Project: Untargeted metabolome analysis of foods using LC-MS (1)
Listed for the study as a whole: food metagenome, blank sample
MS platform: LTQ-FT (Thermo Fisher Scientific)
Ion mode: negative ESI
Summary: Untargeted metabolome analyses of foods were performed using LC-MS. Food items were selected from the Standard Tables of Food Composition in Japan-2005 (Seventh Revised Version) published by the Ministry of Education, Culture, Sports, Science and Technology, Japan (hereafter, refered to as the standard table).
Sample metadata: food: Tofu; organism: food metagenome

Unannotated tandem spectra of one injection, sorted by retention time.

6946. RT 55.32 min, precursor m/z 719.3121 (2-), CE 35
{"peaks": {"569.634": 2, "587.563": 3, "675.492": 4, "696.394": 3, "697.187": 3, "1393.540": 100}}

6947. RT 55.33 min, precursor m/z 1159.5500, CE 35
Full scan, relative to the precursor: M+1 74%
{"peaks": {"605.618": 6, "719.556": 11, "749.555": 6, "763.417": 14, "851.636": 6, "863.494": 8, "871.644": 11, "881.656": 6, "907.355": 10, "925.548": 32, "949.590": 6, "967.536": 48, "995.448": 9, "1009.559": 21, "1013.646": 20, "1031.533": 7, "1099.534": 88, "1117.558": 100}}

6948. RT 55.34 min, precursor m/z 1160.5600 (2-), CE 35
{"peaks": {"763.448": 11, "871.579": 10, "907.471": 10, "925.401": 25, "926.373": 17, "949.488": 6, "950.565": 10, "967.435": 49, "968.426": 21, "995.401": 6, "1009.612": 20, "1010.505": 12, "1013.547": 22, "1014.605": 9, "1099.506": 69, "1100.565": 39, "1117.559": 100, "1118.604": 55}}

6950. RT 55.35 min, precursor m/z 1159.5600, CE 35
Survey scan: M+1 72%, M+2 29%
{"peaks": {"605.501": 4, "719.499": 7, "749.464": 6, "763.413": 14, "851.524": 4, "869.610": 4, "871.566": 9, "881.493": 4, "907.453": 8, "923.384": 5, "925.536": 26, "949.468": 6, "967.449": 49, "995.503": 14, "1009.460": 22, "1013.588": 18, "1099.536": 75, "1117.528": 100}}

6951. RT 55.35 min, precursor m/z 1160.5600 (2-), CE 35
{"peaks": {"719.423": 9, "763.385": 14, "871.590": 9, "907.328": 10, "925.363": 36, "926.583": 10, "949.428": 9, "967.471": 47, "968.523": 23, "1009.517": 30, "1010.572": 13, "1013.539": 22, "1014.536": 9, "1099.549": 88, "1100.600": 53, "1117.465": 100, "1118.568": 62, "1979.733": 13}}

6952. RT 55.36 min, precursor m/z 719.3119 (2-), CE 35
{"peaks": {"607.781": 3, "675.212": 9, "696.087": 7, "703.910": 2, "1393.608": 100}}

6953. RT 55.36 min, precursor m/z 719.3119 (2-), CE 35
{"peaks": {"393.392": 8, "404.479": 3, "409.700": 5, "419.358": 4, "542.917": 9, "587.284": 11, "615.195": 6, "623.461": 5, "675.301": 10, "687.213": 3, "689.443": 9, "698.938": 6, "701.124": 11, "1116.914": 8, "1291.643": 3, "1333.447": 3, "1393.689": 100, "1394.643": 29}}

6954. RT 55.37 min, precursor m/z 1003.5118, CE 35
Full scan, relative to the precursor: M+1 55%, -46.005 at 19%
{"peaks": {"638.253": 45, "800.368": 100, "914.029": 69, "960.733": 25, "986.598": 46}}

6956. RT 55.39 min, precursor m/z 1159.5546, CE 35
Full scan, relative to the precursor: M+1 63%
{"peaks": {"605.488": 7, "719.544": 8, "749.549": 9, "763.442": 17, "809.478": 5, "851.465": 7, "871.523": 8, "881.631": 4, "907.488": 9, "923.551": 5, "925.607": 27, "949.485": 8, "967.517": 52, "995.487": 9, "1009.569": 30, "1013.443": 19, "1099.544": 100, "1117.467": 95}}

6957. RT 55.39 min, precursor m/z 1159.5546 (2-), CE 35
{"peaks": {"719.428": 9, "763.433": 14, "851.340": 10, "871.513": 11, "925.419": 41, "926.601": 14, "967.449": 64, "968.564": 30, "995.489": 9, "1009.516": 27, "1010.505": 14, "1013.510": 21, "1014.523": 11, "1031.628": 12, "1099.556": 84, "1100.639": 53, "1117.506": 100, "1118.635": 48}}

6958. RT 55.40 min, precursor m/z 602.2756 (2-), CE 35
{"peaks": {"549.224": 4, "558.401": 6, "579.170": 100, "1099.476": 10}}

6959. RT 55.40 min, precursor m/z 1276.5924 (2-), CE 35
{"peaks": {"1117.469": 4, "1159.532": 100, "1160.698": 6, "1201.479": 3, "1351.566": 6, "1393.549": 92, "1394.589": 4, "1435.480": 3}}

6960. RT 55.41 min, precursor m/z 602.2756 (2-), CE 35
{"peaks": {"558.325": 8, "579.224": 100, "579.856": 3, "1099.581": 5}}

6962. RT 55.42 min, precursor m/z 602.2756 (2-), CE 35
{"peaks": {"558.393": 10, "579.263": 100, "583.357": 2, "584.316": 2, "1099.604": 8, "1159.448": 2}}

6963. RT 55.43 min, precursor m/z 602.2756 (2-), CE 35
{"peaks": {"549.268": 2, "558.313": 7, "579.201": 100, "1099.615": 4}}

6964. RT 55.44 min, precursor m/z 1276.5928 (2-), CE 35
{"peaks": {"1117.512": 6, "1159.542": 100, "1160.413": 7, "1201.394": 5, "1351.527": 6, "1393.574": 88, "1394.672": 10, "1435.524": 3}}

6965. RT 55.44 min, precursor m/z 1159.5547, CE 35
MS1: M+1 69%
{"peaks": {"764.561": 13, "908.355": 10, "925.625": 9, "926.424": 31, "927.500": 16, "950.446": 14, "967.662": 10, "968.535": 68, "969.572": 17, "996.549": 12, "1010.583": 23, "1011.607": 12, "1014.431": 14, "1100.482": 97, "1101.504": 37, "1117.505": 8, "1118.534": 100, "1119.634": 45}}

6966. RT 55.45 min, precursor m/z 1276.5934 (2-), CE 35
{"peaks": {"605.715": 3, "864.469": 5, "924.493": 3, "968.677": 5, "983.179": 8, "1117.736": 10, "1132.786": 6, "1159.434": 78, "1160.060": 5, "1200.880": 11, "1228.052": 6, "1351.678": 6, "1391.622": 7, "1393.498": 84, "1878.162": 4, "1983.646": 3, "1989.134": 3, "1996.958": 100}}

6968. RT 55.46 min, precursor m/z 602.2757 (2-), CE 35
{"peaks": {"549.293": 2, "558.237": 12, "565.918": 2, "579.314": 100, "880.904": 2, "1099.635": 8}}

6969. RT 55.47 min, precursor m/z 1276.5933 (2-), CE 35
{"peaks": {"1117.458": 4, "1159.539": 100, "1160.581": 9, "1201.402": 3, "1351.602": 7, "1393.568": 87, "1394.539": 6, "1435.450": 3}}

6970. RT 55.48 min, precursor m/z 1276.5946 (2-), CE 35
{"peaks": {"1117.663": 5, "1118.609": 3, "1159.542": 100, "1160.568": 51, "1201.415": 3, "1351.566": 5, "1352.521": 2, "1393.581": 86, "1394.559": 48, "1435.493": 4}}

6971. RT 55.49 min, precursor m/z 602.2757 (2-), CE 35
{"peaks": {"549.238": 3, "558.311": 7, "579.201": 100, "1099.538": 5}}

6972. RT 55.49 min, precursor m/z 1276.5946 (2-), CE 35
{"peaks": {"848.614": 9, "957.715": 7, "977.872": 12, "1097.146": 9, "1159.589": 97, "1201.687": 7, "1213.598": 18, "1248.511": 10, "1257.138": 15, "1309.653": 12, "1315.596": 15, "1351.395": 10, "1392.594": 14, "1393.555": 100, "1435.004": 11, "1435.943": 8, "1918.069": 8, "1996.153": 48}}

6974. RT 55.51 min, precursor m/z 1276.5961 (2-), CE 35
{"peaks": {"1117.457": 7, "1159.513": 100, "1160.578": 53, "1201.510": 3, "1351.456": 5, "1352.625": 2, "1393.537": 89, "1394.637": 45, "1435.422": 4, "1436.541": 3}}

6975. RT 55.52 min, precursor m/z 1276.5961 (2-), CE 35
{"peaks": {"1117.728": 6, "1130.641": 9, "1159.532": 100, "1160.625": 9, "1185.082": 4, "1201.545": 7, "1335.654": 3, "1351.385": 6, "1375.599": 5, "1377.770": 4, "1378.446": 3, "1391.330": 5, "1392.291": 10, "1393.557": 68, "1435.663": 4, "1963.131": 11, "1973.685": 55, "1975.293": 3}}

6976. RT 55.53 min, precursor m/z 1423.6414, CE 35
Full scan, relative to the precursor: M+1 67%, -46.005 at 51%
{"peaks": {"1109.025": 3, "1261.721": 3, "1305.407": 3, "1306.595": 2, "1345.782": 4, "1349.655": 3, "1352.353": 3, "1352.977": 3, "1353.769": 4, "1381.931": 4, "1391.296": 2, "1393.513": 100, "1394.590": 95, "1395.620": 43, "1396.557": 13, "1402.081": 3, "1407.684": 3, "1409.566": 3}}

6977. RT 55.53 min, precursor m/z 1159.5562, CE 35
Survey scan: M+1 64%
{"peaks": {"720.523": 7, "750.489": 7, "764.466": 9, "908.450": 7, "926.513": 27, "927.534": 10, "967.625": 14, "968.516": 55, "969.504": 14, "996.631": 8, "1010.420": 30, "1011.535": 8, "1014.524": 16, "1100.500": 82, "1101.662": 30, "1117.871": 10, "1118.594": 100, "1119.664": 36}}

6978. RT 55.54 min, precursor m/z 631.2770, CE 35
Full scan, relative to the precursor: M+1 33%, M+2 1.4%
{"peaks": {"476.315": 5, "490.222": 3, "508.307": 22, "513.443": 3, "537.416": 7, "555.373": 23, "581.247": 8, "599.310": 100, "601.312": 4, "613.344": 16}}

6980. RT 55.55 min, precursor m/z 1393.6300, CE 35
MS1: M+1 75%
{"peaks": {"817.476": 8, "877.528": 22, "967.528": 12, "991.351": 11, "1025.566": 15, "1033.280": 7, "1043.443": 14, "1169.474": 18, "1187.544": 61, "1205.592": 73, "1229.523": 15, "1231.807": 8, "1247.466": 66, "1289.491": 23, "1333.537": 54, "1351.038": 14, "1351.647": 100, "1375.429": 27}}

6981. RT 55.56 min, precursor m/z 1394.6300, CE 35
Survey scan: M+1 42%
{"peaks": {"877.532": 25, "967.421": 18, "1033.222": 18, "1051.459": 14, "1169.535": 19, "1187.542": 50, "1205.512": 60, "1206.536": 13, "1229.544": 19, "1247.476": 64, "1248.562": 16, "1289.365": 19, "1290.485": 16, "1333.510": 51, "1334.527": 19, "1351.554": 100, "1352.653": 29, "1375.431": 35}}

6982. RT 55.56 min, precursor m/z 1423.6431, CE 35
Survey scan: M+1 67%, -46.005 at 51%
{"peaks": {"471.536": 2, "935.633": 5, "1302.148": 5, "1305.539": 3, "1347.335": 7, "1351.719": 9, "1352.606": 7, "1355.273": 4, "1363.486": 2, "1379.873": 3, "1393.627": 91, "1394.667": 100, "1395.517": 19, "1396.544": 18, "1408.841": 2, "1409.530": 2}}

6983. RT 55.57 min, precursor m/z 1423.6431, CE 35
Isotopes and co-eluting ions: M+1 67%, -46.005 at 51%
{"peaks": {"780.427": 5, "1160.999": 2, "1216.458": 5, "1230.458": 3, "1277.269": 3, "1291.479": 4, "1307.264": 8, "1349.496": 5, "1354.762": 5, "1363.517": 4, "1381.503": 2, "1382.479": 7, "1393.620": 9, "1394.568": 100, "1395.562": 56, "1396.437": 25, "1397.259": 7, "1406.244": 6}}

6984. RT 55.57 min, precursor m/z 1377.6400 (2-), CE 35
{"peaks": {"877.536": 11, "925.475": 10, "967.516": 20, "1009.544": 17, "1025.562": 26, "1027.658": 9, "1043.462": 13, "1051.505": 14, "1153.532": 15, "1171.526": 100, "1189.700": 82, "1213.527": 19, "1231.486": 56, "1273.512": 15, "1317.601": 36, "1335.551": 92, "1359.430": 47, "1996.958": 12}}

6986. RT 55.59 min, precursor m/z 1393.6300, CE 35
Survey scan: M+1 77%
{"peaks": {"877.456": 21, "881.462": 7, "967.548": 11, "991.314": 8, "1025.476": 12, "1033.221": 7, "1043.553": 9, "1051.567": 8, "1169.659": 11, "1187.520": 52, "1205.620": 60, "1229.626": 15, "1231.577": 10, "1247.487": 69, "1289.424": 22, "1333.514": 47, "1351.539": 100, "1375.388": 25}}

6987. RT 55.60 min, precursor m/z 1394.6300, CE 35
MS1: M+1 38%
{"peaks": {"817.506": 14, "877.482": 19, "1033.356": 14, "1043.456": 13, "1051.526": 13, "1169.571": 17, "1187.529": 50, "1188.596": 16, "1205.578": 48, "1229.440": 19, "1247.523": 58, "1248.516": 17, "1289.368": 15, "1333.491": 45, "1334.644": 17, "1351.560": 100, "1352.600": 29, "1375.446": 30}}

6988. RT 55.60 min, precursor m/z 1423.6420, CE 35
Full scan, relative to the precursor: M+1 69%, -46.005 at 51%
{"peaks": {"916.598": 4, "1027.154": 5, "1169.858": 4, "1229.717": 5, "1289.378": 5, "1335.912": 7, "1336.676": 6, "1347.144": 6, "1348.748": 5, "1351.598": 15, "1352.462": 14, "1353.618": 4, "1380.721": 9, "1381.517": 5, "1390.406": 4, "1393.550": 99, "1394.551": 100, "1395.565": 29}}

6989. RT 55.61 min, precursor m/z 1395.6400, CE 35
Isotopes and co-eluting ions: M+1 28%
{"peaks": {"877.527": 7, "878.491": 14, "1026.489": 8, "1044.482": 8, "1170.473": 12, "1187.663": 7, "1188.556": 43, "1205.879": 16, "1206.624": 41, "1230.446": 22, "1232.598": 8, "1248.473": 72, "1290.514": 23, "1334.441": 51, "1335.682": 10, "1352.573": 100, "1353.595": 14, "1376.461": 23}}

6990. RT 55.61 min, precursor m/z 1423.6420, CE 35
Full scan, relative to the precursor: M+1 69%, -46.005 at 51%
{"peaks": {"941.672": 6, "956.220": 13, "1145.538": 7, "1195.944": 13, "1254.476": 19, "1260.778": 4, "1352.797": 6, "1353.579": 10, "1381.882": 5, "1383.106": 16, "1393.215": 10, "1394.489": 82, "1395.596": 100, "1396.616": 17, "1403.853": 7, "1404.495": 22, "1410.485": 14, "1411.142": 7}}

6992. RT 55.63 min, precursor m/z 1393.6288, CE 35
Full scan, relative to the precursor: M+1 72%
{"peaks": {"877.459": 19, "967.453": 7, "991.441": 7, "1025.478": 9, "1033.267": 8, "1043.423": 8, "1169.439": 16, "1187.508": 47, "1205.531": 49, "1229.531": 18, "1231.449": 10, "1246.979": 11, "1247.663": 47, "1289.529": 27, "1333.115": 19, "1333.716": 42, "1351.529": 100, "1375.546": 22}}

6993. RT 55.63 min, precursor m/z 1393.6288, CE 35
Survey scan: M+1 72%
{"peaks": {"817.422": 13, "877.371": 24, "967.495": 16, "1025.591": 15, "1033.330": 17, "1043.474": 13, "1051.604": 15, "1169.496": 21, "1187.527": 53, "1205.539": 58, "1229.478": 24, "1247.490": 75, "1289.439": 18, "1333.518": 54, "1334.483": 12, "1351.516": 100, "1352.665": 28, "1375.446": 33}}

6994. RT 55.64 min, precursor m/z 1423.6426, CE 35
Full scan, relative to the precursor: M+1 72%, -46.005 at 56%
{"peaks": {"525.244": 5, "893.998": 2, "1069.355": 2, "1176.483": 8, "1193.463": 5, "1242.417": 18, "1265.672": 20, "1290.769": 4, "1322.295": 14, "1350.883": 12, "1379.570": 8, "1382.523": 16, "1393.803": 40, "1394.724": 100, "1395.725": 32, "1396.499": 22, "1406.400": 3}}

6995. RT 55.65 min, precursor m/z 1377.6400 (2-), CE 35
{"peaks": {"877.426": 11, "881.563": 11, "925.526": 10, "967.543": 19, "1009.477": 17, "1025.630": 20, "1027.510": 15, "1043.540": 16, "1051.491": 12, "1153.480": 19, "1171.495": 100, "1189.549": 92, "1213.599": 22, "1231.497": 48, "1273.441": 20, "1317.557": 33, "1335.569": 100, "1359.444": 43}}

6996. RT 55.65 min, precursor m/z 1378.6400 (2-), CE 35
{"peaks": {"967.384": 19, "1025.526": 22, "1026.637": 14, "1153.517": 14, "1171.532": 85, "1172.511": 32, "1189.525": 68, "1190.555": 36, "1213.524": 28, "1231.527": 54, "1232.593": 22, "1273.391": 42, "1315.388": 14, "1317.577": 24, "1335.549": 100, "1336.540": 46, "1359.443": 54, "1360.536": 24}}

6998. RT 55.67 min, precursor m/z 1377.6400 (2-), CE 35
{"peaks": {"863.470": 11, "877.510": 8, "925.652": 8, "967.511": 26, "1009.552": 12, "1025.459": 20, "1027.583": 11, "1043.496": 18, "1051.615": 18, "1153.454": 20, "1171.497": 96, "1189.595": 93, "1213.418": 20, "1231.540": 57, "1273.562": 14, "1317.584": 37, "1335.593": 100, "1359.406": 43}}

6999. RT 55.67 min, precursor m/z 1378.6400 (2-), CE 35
{"peaks": {"877.337": 17, "967.359": 21, "1025.562": 18, "1153.715": 19, "1171.526": 70, "1172.610": 43, "1189.516": 66, "1190.631": 55, "1213.355": 22, "1231.566": 48, "1232.474": 30, "1273.454": 49, "1274.524": 17, "1315.384": 25, "1317.538": 26, "1335.544": 100, "1336.533": 64, "1359.549": 44}}

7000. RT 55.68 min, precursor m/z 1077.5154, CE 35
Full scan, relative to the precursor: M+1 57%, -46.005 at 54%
{"peaks": {"591.708": 16, "730.649": 8, "854.393": 12, "868.708": 57, "1033.555": 30, "1058.505": 15, "1059.222": 100}}

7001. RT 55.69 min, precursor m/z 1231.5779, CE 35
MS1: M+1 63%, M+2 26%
{"peaks": {"719.586": 12, "749.503": 9, "809.671": 6, "863.319": 11, "881.551": 7, "899.571": 8, "923.502": 10, "967.520": 25, "989.717": 9, "1009.485": 16, "1025.567": 58, "1043.602": 51, "1051.593": 34, "1061.493": 11, "1085.498": 16, "1129.798": 6, "1171.619": 58, "1189.521": 100}}

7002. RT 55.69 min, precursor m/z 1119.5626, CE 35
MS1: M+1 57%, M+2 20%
{"peaks": {"675.339": 21, "741.771": 34, "765.644": 31, "913.700": 17, "930.739": 50, "946.388": 37, "958.783": 100, "962.343": 16, "1027.332": 17, "1075.792": 14, "1083.631": 25, "1087.488": 11, "1100.562": 38, "1101.559": 24}}

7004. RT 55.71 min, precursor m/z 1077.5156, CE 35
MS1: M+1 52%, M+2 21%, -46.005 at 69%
{"peaks": {"585.615": 25, "654.328": 15, "766.540": 13, "854.326": 28, "886.629": 5, "896.550": 12, "930.528": 100, "1014.921": 45, "1020.348": 42, "1059.143": 50, "1060.935": 94}}

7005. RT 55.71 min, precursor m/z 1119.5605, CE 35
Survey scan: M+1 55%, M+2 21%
{"peaks": {"630.355": 35, "667.826": 13, "733.768": 10, "795.683": 16, "918.363": 15, "927.558": 20, "957.633": 47, "958.771": 16, "1065.333": 16, "1075.449": 100, "1077.406": 15, "1083.449": 20, "1101.702": 73}}

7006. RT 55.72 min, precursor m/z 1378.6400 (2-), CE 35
{"peaks": {"967.501": 21, "1025.612": 14, "1153.628": 19, "1171.530": 60, "1172.520": 32, "1189.518": 60, "1190.547": 19, "1213.539": 29, "1231.500": 47, "1232.569": 26, "1273.436": 38, "1274.462": 14, "1315.365": 21, "1317.566": 16, "1335.545": 100, "1336.564": 46, "1359.495": 33, "1360.526": 17}}

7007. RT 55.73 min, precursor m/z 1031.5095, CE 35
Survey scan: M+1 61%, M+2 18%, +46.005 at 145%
{"peaks": {"455.369": 5, "487.357": 8, "489.419": 11, "499.432": 6, "511.383": 13, "531.428": 14, "599.534": 100, "627.300": 5, "671.339": 46, "689.561": 44, "765.512": 18, "807.475": 17, "851.449": 7, "869.575": 48, "927.518": 32, "969.462": 14, "971.474": 17, "1013.532": 58}}

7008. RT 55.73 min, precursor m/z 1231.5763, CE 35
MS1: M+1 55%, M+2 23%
{"peaks": {"587.909": 9, "631.586": 5, "671.257": 6, "827.457": 8, "863.441": 12, "877.562": 7, "881.535": 11, "967.278": 37, "989.600": 8, "1009.263": 19, "1025.530": 34, "1043.556": 52, "1051.537": 57, "1069.619": 7, "1085.349": 9, "1168.964": 8, "1171.504": 29, "1189.552": 100}}

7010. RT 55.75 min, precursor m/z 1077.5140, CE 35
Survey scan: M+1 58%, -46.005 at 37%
{"peaks": {"589.475": 100, "590.624": 50, "853.524": 42, "915.681": 55, "973.484": 93, "1057.025": 54, "1058.578": 21}}

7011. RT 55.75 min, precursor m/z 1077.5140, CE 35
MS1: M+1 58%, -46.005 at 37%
{"peaks": {"581.798": 7, "625.274": 19, "628.713": 17, "895.529": 25, "898.521": 18, "907.863": 100, "920.129": 20, "1008.533": 10, "1034.184": 11, "1046.396": 21, "1049.020": 20, "1060.840": 29}}

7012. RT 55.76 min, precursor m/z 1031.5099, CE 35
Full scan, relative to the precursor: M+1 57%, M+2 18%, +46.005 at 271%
{"peaks": {"469.461": 6, "487.409": 5, "489.474": 10, "511.470": 15, "531.569": 12, "599.496": 100, "671.431": 54, "689.419": 54, "707.536": 10, "765.379": 12, "807.550": 12, "825.318": 5, "851.349": 8, "869.533": 46, "927.555": 34, "969.524": 20, "971.503": 10, "1013.437": 68}}

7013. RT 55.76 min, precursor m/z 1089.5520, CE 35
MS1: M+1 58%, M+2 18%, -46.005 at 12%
{"peaks": {"557.454": 88, "657.434": 75, "672.702": 19, "703.656": 21, "729.594": 19, "762.644": 54, "781.482": 18, "864.133": 22, "880.688": 52, "891.841": 19, "927.584": 100, "941.773": 28, "943.559": 21, "1026.722": 37, "1031.650": 57, "1053.405": 40, "1070.482": 69, "1071.573": 88}}

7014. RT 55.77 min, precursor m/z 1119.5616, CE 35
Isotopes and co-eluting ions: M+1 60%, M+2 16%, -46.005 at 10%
{"peaks": {"592.229": 29, "733.556": 86, "749.864": 27, "939.573": 100, "957.760": 69, "974.828": 73, "1083.501": 98}}

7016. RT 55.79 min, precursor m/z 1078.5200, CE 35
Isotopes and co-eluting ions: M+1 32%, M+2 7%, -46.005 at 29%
{"peaks": {"371.757": 45, "749.622": 35, "753.345": 31, "913.508": 28, "916.391": 39, "930.319": 19, "1013.134": 96, "1034.497": 100}}

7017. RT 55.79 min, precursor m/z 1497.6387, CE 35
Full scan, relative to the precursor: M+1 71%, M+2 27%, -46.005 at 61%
{"peaks": {"836.721": 8, "859.475": 10, "1112.593": 20, "1230.899": 21, "1292.959": 11, "1335.584": 7, "1337.521": 13, "1352.710": 100, "1365.875": 10, "1392.230": 6, "1394.707": 23, "1401.732": 15, "1460.376": 5, "1476.424": 21}}
